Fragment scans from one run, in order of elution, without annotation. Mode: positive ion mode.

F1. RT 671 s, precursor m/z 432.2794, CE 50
267.6467 883
280.2972 999

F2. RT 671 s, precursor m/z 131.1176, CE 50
85.2362 212
131.1176 999

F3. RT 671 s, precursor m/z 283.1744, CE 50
55.0789 938
59.0724 948
62.0046 899
94.9562 999

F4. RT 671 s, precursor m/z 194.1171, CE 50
58.0652 263
107.0493 227
135.0440 999
188.8354 68
194.1177 610

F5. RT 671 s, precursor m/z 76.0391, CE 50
40.7544 505
44.7736 552
44.8827 534
45.6508 504
76.0394 999

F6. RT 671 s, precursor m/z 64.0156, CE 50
40.9315 878
41.9479 871
55.2501 999

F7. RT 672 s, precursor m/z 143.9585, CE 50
44.8511 283
52.7926 257
72.0809 999
75.5858 254
78.0313 257
79.6051 228
112.9242 328

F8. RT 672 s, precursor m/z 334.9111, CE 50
52.5279 925
52.6071 843
66.1997 999
76.4352 896
205.0563 931
258.5155 918

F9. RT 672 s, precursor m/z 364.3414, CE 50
82.7834 915
86.2922 999

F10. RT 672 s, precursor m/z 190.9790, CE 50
43.0839 883
52.3152 928
54.4109 951
57.7213 886
71.7067 947
98.7293 999
108.3643 989
145.3273 859

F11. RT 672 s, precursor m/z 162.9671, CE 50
43.1320 991
51.2473 910
91.3001 960
157.5128 999

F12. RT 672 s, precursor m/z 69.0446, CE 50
44.4307 96
69.0446 999

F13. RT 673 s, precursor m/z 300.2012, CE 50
70.9469 979
123.9466 856
134.0542 999

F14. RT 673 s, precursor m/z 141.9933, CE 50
40.8537 696
76.7315 752
78.3150 769
101.9773 724
118.9674 999

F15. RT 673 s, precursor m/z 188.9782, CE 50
154.1042 999
166.0931 892
174.8611 937

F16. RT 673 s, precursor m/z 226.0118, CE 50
171.8561 913
197.3638 999

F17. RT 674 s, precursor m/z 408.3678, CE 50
76.9196 764
80.1105 934
94.1128 999
111.0232 789
127.8530 760
190.1345 841
289.1595 801
405.0769 897

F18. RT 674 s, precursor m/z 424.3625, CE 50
74.2810 887
86.4716 919
104.4643 917
131.1054 939
274.2968 999

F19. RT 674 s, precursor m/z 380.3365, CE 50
143.9076 811
285.9456 864
316.0164 999

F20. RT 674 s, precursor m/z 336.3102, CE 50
52.9500 778
86.5826 847
119.8395 811
129.4010 861
263.6303 912
274.0343 999

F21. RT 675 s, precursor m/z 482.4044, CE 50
55.5286 999
78.5310 937

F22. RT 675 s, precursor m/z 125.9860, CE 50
65.0050 775
84.9598 999
107.0676 803

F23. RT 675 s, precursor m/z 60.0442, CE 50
42.0338 30
43.0178 390
60.0443 999

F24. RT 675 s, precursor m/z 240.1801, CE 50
66.4088 995
167.0405 999

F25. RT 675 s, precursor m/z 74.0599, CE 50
46.0651 999
74.0600 66

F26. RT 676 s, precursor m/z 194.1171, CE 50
58.0650 267
107.0488 350
135.0439 999
194.1174 494

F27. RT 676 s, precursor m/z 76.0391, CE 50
42.3272 350
47.8905 336
63.8529 338
67.4984 328
70.4663 449
73.3657 344
73.4149 371
76.0393 999

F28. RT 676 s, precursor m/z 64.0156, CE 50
42.1364 933
44.7808 881
45.5569 999
53.6407 895

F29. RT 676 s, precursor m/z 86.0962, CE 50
70.9108 241
86.0966 999

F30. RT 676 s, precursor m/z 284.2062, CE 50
53.2361 916
64.7715 878
69.4149 907
87.9524 999
101.7547 929
190.3080 943
243.0430 876

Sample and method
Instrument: Thermo Orbitrap Exploris 240
Run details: run type: blank
Title: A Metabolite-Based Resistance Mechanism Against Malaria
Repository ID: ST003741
